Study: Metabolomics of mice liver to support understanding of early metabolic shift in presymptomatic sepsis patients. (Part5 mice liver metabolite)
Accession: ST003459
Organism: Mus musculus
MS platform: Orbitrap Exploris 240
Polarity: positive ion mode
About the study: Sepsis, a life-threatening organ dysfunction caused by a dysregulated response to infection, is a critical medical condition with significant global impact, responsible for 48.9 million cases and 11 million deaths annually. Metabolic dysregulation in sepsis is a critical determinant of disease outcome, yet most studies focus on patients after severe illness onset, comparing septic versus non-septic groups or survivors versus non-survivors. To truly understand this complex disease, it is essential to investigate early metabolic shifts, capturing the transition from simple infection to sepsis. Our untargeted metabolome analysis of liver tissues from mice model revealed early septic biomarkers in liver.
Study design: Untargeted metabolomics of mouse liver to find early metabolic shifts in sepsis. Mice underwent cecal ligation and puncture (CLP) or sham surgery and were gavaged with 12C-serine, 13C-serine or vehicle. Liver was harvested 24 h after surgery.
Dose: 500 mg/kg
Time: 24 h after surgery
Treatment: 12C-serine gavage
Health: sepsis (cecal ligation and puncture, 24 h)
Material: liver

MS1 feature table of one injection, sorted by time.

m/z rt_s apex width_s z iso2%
156.042 65 3.2e5 3 - -
193.035 65 3.2e5 3 - -
164.930 65 2.7e5 3 - -
298.993 65 8.3e4 3 - -
283.019 65 6.9e4 4 - -
205.047 66 8.8e4 4 - -
260.053 66 8.0e4 3 - -
140.068 66 6.7e4 4 - -
189.073 66 9.8e4 6 - -
142.026 66 8.1e4 3 - -
98.984 66 7.1e4 7 - -
88.039 67 7.1e5 3 - -
161.128 67 3.6e5 3 - -
218.150 67 1.8e5 5 - -
213.098 67 1.3e5 3 - -
107.930 67 9.5e4 3 - -
243.026 67 9.4e4 3 - -
175.964 67 8.6e4 3 - -
252.144 67 6.3e4 10 - -
148.004 68 5.2e5 3 - -
108.011 68 5.1e5 3 - -
163.978 68 4.6e5 3 - -
134.045 68 4.5e5 3 - -
127.025 68 4.0e5 3 - -
133.061 68 3.4e5 3 - -
157.074 68 2.4e5 3 - -
95.060 68 2.3e5 3 - -
273.969 68 2.0e5 2 - -
304.956 68 1.7e5 2 - -
116.034 68 1.4e5 3 - -
128.026 68 1.3e5 2 - -
83.060 68 1.3e5 3 - -
325.001 68 1.2e5 3 - -
127.021 68 1.0e5 3 - -
126.103 68 1.0e5 3 - -
74.024 68 7.8e4 3 - -
87.055 68 7.4e4 3 - -
127.019 68 7.2e4 3 - -
143.048 68 7.0e4 3 - -
275.172 68 6.8e4 3 - -
206.055 68 7.4e5 3 - -
196.968 68 4.6e5 3 - -
185.071 68 4.5e5 3 - -
367.139 68 4.4e5 2 - -
125.000 68 3.4e5 3 - -
283.998 68 2.6e5 3 - -
385.962 68 2.0e5 3 - -
197.952 68 1.7e5 3 - -
363.007 68 1.4e5 3 - -
429.970 68 1.1e5 3 - -
224.027 68 1.0e5 6 - -
146.982 68 7.3e4 3 - -
204.087 68 6.9e4 3 - -
331.070 68 6.3e4 3 - -
212.925 68 5.8e4 2 - -
175.144 69 7.1e5 3 1 -
216.063 69 2.4e5 3 - -
290.100 69 2.0e5 2 - -
92.016 69 1.8e5 2 - -
198.053 69 8.7e4 2 - -
130.049 69 6.7e4 3 - -
230.935 69 6.5e4 3 - -
189.980 70 2.8e5 2 - -
172.992 70 1.3e5 12 - -
118.966 70 8.8e4 15 - -
148.097 70 1.7e5 4 - -
185.032 70 1.5e5 3 - -
194.058 71 4.5e5 3 - -
101.071 71 2.3e5 3 - -
169.058 71 1.8e5 3 - -
227.114 71 1.2e5 3 - -
179.055 71 1.1e5 3 - -
115.039 71 7.4e4 4 - -
560.079 71 7.3e4 5 - -
74.060 72 6.2e5 4 - -
104.107 72 4.5e5 3 - -
119.118 72 7.1e4 3 - -
219.990 72 5.6e4 4 - -
102.055 72 4.8e5 4 - -
132.102 72 4.0e5 4 - -
76.076 72 1.3e5 3 - -
132.065 72 1.0e5 4 - -
260.135 72 9.1e4 3 - -
162.124 72 7.8e4 3 - -
114.066 72 7.0e4 4 - -
178.108 72 6.6e4 3 - -
145.050 73 7.3e5 3 1 -
85.028 73 6.9e5 3 - -
153.092 73 6.6e5 3 - -
163.060 73 5.7e5 5 - -
124.087 73 5.2e5 3 - -
407.075 73 4.2e5 2 - -
127.039 73 3.0e5 3 - -
224.094 73 2.8e5 2 - -
162.076 73 2.4e5 3 - -
140.143 73 2.2e5 3 - -
97.028 73 1.9e5 3 - -
164.109 73 1.6e5 3 - -
135.081 73 1.5e5 3 - -
106.086 73 1.4e5 3 - -
382.043 73 1.4e5 3 - -
247.059 73 1.3e5 3 - -
247.985 73 1.1e5 2 - -
284.053 73 1.1e5 4 - -
206.102 73 6.5e4 3 - -
280.995 74 6.5e5 4 1 12
89.964 74 4.9e5 5 - -
391.102 74 3.4e5 3 - -
245.023 74 2.4e5 3 - -
229.049 74 2.1e5 3 - -
409.112 74 2.0e5 3 - -
415.053 74 1.1e5 3 - -
355.032 74 8.4e4 3 - -
451.030 74 7.7e4 3 - -
160.097 74 3.2e5 3 - -
175.058 75 2.3e5 3 - -
162.113 75 1.1e5 4 - -
505.830 75 7.4e4 5 - -
140.068 76 1.8e5 5 - -
90.091 76 1.3e5 4 - -
134.118 76 6.4e4 10 - -
237.181 76 2.4e5 3 - -
148.114 76 9.0e4 3 - -
179.106 76 5.7e4 5 - -
73.969 77 3.7e5 15 - -
156.042 77 2.2e5 3 - -
166.053 78 3.0e5 3 - -
159.076 78 2.4e5 3 - -
176.103 78 2.2e5 2 - -
175.083 78 1.2e5 3 - -
175.988 78 6.6e4 15 - -
233.063 78 1.9e5 5 - -
210.097 78 1.8e5 3 - -
249.037 78 7.3e4 5 - -
168.087 79 5.3e5 3 - -
132.102 79 3.4e5 3 - -
146.081 79 1.4e5 8 - -
189.016 79 1.4e5 3 - -
164.128 79 1.0e5 3 - -
132.066 79 7.2e4 3 - -
73.028 79 6.0e4 4 - -
186.076 80 7.3e5 3 - -
260.053 80 5.1e5 3 - -
222.097 80 4.7e5 3 - -
138.055 80 3.0e5 3 - -
150.076 80 2.2e5 3 - -
168.066 80 2.1e5 3 - -
133.050 80 1.9e5 3 - -
222.112 81 9.3e4 4 - -
286.961 81 7.9e4 3 - -
176.092 81 7.0e4 3 - -
90.055 81 1.6e5 5 - -
181.033 82 4.1e5 3 - -
159.051 82 3.7e5 3 - -
116.045 82 2.7e5 3 - -
115.037 82 2.4e5 3 - -
144.102 82 1.4e5 4 - -
114.055 83 5.1e5 3 - -
168.044 83 2.0e5 3 - -
119.959 83 1.9e5 41 - -
193.151 83 1.5e5 3 - -
159.113 83 7.1e4 13 - -
75.969 83 6.9e4 18 - -
85.028 83 6.4e5 3 - -
69.045 83 5.4e5 5 - -
111.148 83 5.1e5 3 - -
80.049 83 3.5e5 12 - -
68.130 83 1.4e5 3 - -
66.116 83 1.4e5 3 - -
68.129 83 1.1e5 3 - -
146.937 83 7.5e4 35 - -
136.986 83 7.2e4 58 - -
213.979 83 7.1e4 4 - -
68.050 83 6.8e4 6 - -
102.091 84 7.2e5 3 - -
163.110 84 5.3e5 3 - -
129.066 84 1.4e5 4 - -
66.115 84 1.1e5 3 - -
188.176 85 6.0e5 3 - -
89.964 85 5.8e5 7 - -
159.946 85 8.5e4 12 - -
115.039 85 6.2e4 8 - -
88.076 85 2.2e5 203 - -
138.054 85 1.9e5 4 - -
150.076 85 7.0e4 3 - -
480.835 85 6.1e4 3 - -
76.076 86 4.8e5 3 - -
304.161 86 1.1e5 2 - -
70.065 86 6.7e4 4 - -
73.969 87 3.6e5 8 - -
222.097 87 2.8e5 6 - -
162.076 87 1.7e5 3 - -
252.144 87 8.4e4 4 - -
337.161 88 4.1e5 3 - -
215.995 88 2.8e5 3 - -
333.931 88 5.9e4 3 - -
189.135 90 5.3e5 2 - -
120.102 90 4.1e5 9 - -
120.066 90 1.7e5 3 - -
360.150 90 8.3e4 10 - -
249.063 90 5.8e4 3 - -
168.066 90 6.9e5 3 1 -
173.042 90 4.6e5 3 - -
144.066 90 2.4e5 6 - -
260.053 90 2.2e5 3 - -
168.087 90 2.1e5 3 - -
150.076 90 1.2e5 3 - -
115.087 90 7.1e4 3 - -
98.060 90 6.0e4 5 - -
176.128 91 2.7e5 3 - -
192.123 92 1.1e5 3 - -
162.956 92 5.2e5 12 - -
73.969 92 3.8e5 9 - -
252.144 92 2.8e5 3 - -
115.070 92 2.6e5 2 - -
177.956 92 1.8e5 23 - -
134.961 92 1.7e5 26 - -
232.118 92 1.3e5 2 - -
147.076 92 9.8e4 3 - -
252.897 92 9.4e4 13 - -
97.028 92 9.1e4 5 - -
322.879 92 8.2e4 25 - -
162.076 92 7.3e4 4 - -
181.951 92 6.6e4 6 - -
88.039 92 6.4e4 160 - -
114.062 92 5.8e4 5 - -
112.051 92 5.6e4 4 - -
144.102 93 7.4e5 3 - -
133.074 93 4.0e5 2 - -
100.076 93 3.9e5 3 - -
87.044 93 2.7e5 3 - -
188.128 93 2.2e5 3 - -
163.940 93 2.1e5 4 - -
111.055 93 2.1e5 3 - -
172.992 93 1.9e5 26 - -
143.082 93 1.7e5 4 - -
246.181 93 1.5e5 3 - -
127.050 93 1.2e5 3 - -
191.102 93 9.7e4 3 - -
72.961 93 9.3e4 4 - -
113.071 93 9.1e4 4 - -
83.060 93 8.6e4 6 - -
244.165 93 7.3e4 2 - -
95.060 93 7.1e4 3 - -
220.118 93 6.9e4 3 - -
141.066 93 6.0e4 3 - -
94.065 93 5.7e4 3 - -
134.117 94 5.0e5 2 - -
260.197 94 5.7e4 3 - -
84.044 95 2.5e5 6 - -
186.106 97 7.3e5 3 1 -
132.102 97 3.7e5 3 - -
292.018 97 2.2e5 4 - -
521.106 97 1.2e5 3 - -
294.016 97 1.0e5 4 - -
252.078 97 6.5e4 3 - -
309.044 97 6.1e4 3 - -
365.105 97 6.0e4 4 - -
171.076 97 6.1e5 4 1 -
116.107 98 5.4e5 4 1 -
161.092 98 1.1e5 3 - -
84.044 99 2.5e5 12 - -
175.108 99 7.8e4 4 - -
148.133 100 6.0e4 4 - -
89.964 101 6.8e5 26 - -
203.223 102 8.5e4 153 - -
95.060 103 3.5e5 4 - -
142.069 103 2.1e5 4 1 -
189.123 103 1.0e5 4 - -
248.113 103 9.1e4 4 - -
190.144 104 2.2e5 4 1 -
73.969 105 2.6e5 4 - -
462.825 105 1.4e5 13 1 -
127.073 105 8.1e4 3 - -
302.067 105 1.2e5 3 - -
204.147 105 9.0e4 3 - -
281.899 105 7.9e4 40 - -
480.835 105 6.4e4 12 - -
187.108 106 1.0e5 4 - -
281.107 106 7.7e4 3 - -
278.117 108 8.2e4 3 - -
119.959 109 1.4e5 7 - -
218.011 110 2.1e5 3 - -
101.060 110 1.8e5 5 - -
116.107 110 1.6e5 3 - -
255.098 110 6.9e4 3 - -
176.165 110 3.3e5 3 - -
278.153 110 6.5e4 3 - -
418.157 111 3.3e5 5 1 -
212.103 111 1.9e5 3 - -
177.087 111 1.1e5 3 - -
159.013 112 1.0e5 42 - -
684.256 112 8.4e4 2 - -
122.071 112 6.0e5 3 - -
144.048 112 2.2e5 3 - -
484.828 112 8.7e4 6 - -
256.275 113 2.6e5 2 - -
140.143 113 1.3e5 2 - -
173.165 113 9.9e4 3 - -
431.818 113 8.7e4 7 1 -
167.091 114 3.2e5 19 1 -
205.118 114 1.2e5 3 - -
383.105 114 8.9e4 3 - -
400.800 114 7.5e4 21 - -
244.111 114 5.8e4 3 - -
274.187 115 2.4e5 4 - -
134.081 115 1.7e5 3 - -
84.044 116 5.6e5 4 1 -
176.103 116 5.3e5 3 1 -
89.964 116 4.8e5 6 - -
104.963 116 7.5e4 52 - -
132.958 117 2.7e5 43 - -
76.039 117 2.0e5 2 - -
127.039 117 1.2e5 2 - -
118.050 117 6.3e4 4 - -
85.028 117 4.7e5 4 - -
163.060 117 4.3e5 4 - -
195.086 117 2.4e5 4 - -
97.028 117 1.5e5 4 - -
146.118 117 1.3e5 19 1 -
295.011 117 1.2e5 4 - -
173.092 117 7.2e4 5 - -
233.042 118 2.2e5 4 - -
226.128 118 5.8e4 4 - -
150.969 119 1.6e5 52 - -
205.101 120 1.3e5 3 - -
212.103 121 3.3e5 3 - -
259.092 121 9.6e4 3 - -
84.081 121 6.8e4 4 - -
186.112 123 9.2e4 4 - -
128.071 123 8.2e4 5 - -
189.087 124 4.9e5 4 1 -
162.076 124 2.9e5 4 - -
84.044 124 2.7e5 30 - -
172.060 124 2.5e5 4 - -
144.066 124 2.1e5 5 - -
130.050 124 2.0e5 4 - -
211.069 124 1.1e5 4 - -
189.073 125 2.0e5 18 1 -
114.066 125 7.6e4 103 - -
232.165 125 7.3e4 4 - -
190.964 126 3.7e5 4 - -
308.899 126 1.4e5 6 1 11
162.969 126 9.7e4 4 - -
144.958 126 8.1e4 4 - -
307.915 126 6.8e4 5 - -
233.149 126 5.7e4 4 - -
101.060 129 2.5e5 5 - -
246.145 129 9.1e4 4 - -
189.123 131 1.8e5 4 1 -
219.134 132 7.3e4 5 - -
141.959 133 1.6e5 6 - -
159.969 134 7.2e4 6 - -
158.118 137 2.0e5 4 1 -
133.032 140 5.8e5 4 1 4
104.053 140 3.8e5 4 1 3
249.983 140 7.1e4 4 - -
73.969 147 3.2e5 20 - -
119.959 147 1.3e5 21 - -
462.825 147 1.3e5 111 - -
400.800 147 6.3e4 106 - -
217.154 148 5.6e4 4 - -
141.066 148 3.0e5 4 - -
145.049 148 2.8e5 4 1 -
85.028 148 2.4e5 4 - -
308.091 148 1.6e5 4 1 -
205.121 148 9.9e4 4 - -
73.969 149 2.9e5 47 - -
161.092 149 8.1e4 4 - -
113.035 150 9.1e4 4 - -
69.045 150 4.0e5 57 - -
84.044 156 3.6e5 9 - -
245.077 159 6.7e4 4 - -
86.096 160 1.4e5 6 - -
260.197 163 6.7e4 5 - -
229.155 165 8.5e4 6 - -
81.954 166 5.8e4 89 - -
80.049 167 5.5e5 11 - -
264.873 167 3.2e5 143 - -
146.092 170 6.7e5 4 1 -
80.049 171 5.6e5 4 - -
187.058 171 4.6e5 4 1 -
133.050 171 3.9e5 4 1 -
150.076 171 2.9e5 4 1 -
115.039 171 1.1e5 5 - -
85.028 171 9.4e4 5 - -
73.028 171 7.1e4 5 - -
192.159 176 6.6e4 4 - -
318.792 178 6.8e4 142 - -
80.049 179 5.5e5 9 - -
247.129 183 6.6e4 5 - -
189.123 185 1.2e5 5 - -
79.956 185 1.1e5 100 - -
96.982 185 6.4e4 98 - -
485.811 187 5.7e4 90 - -
212.113 190 2.4e5 5 1 -
217.068 190 1.1e5 5 - -
163.060 191 1.6e5 5 - -
162.076 191 1.6e5 5 1 -
76.039 191 6.0e4 5 - -
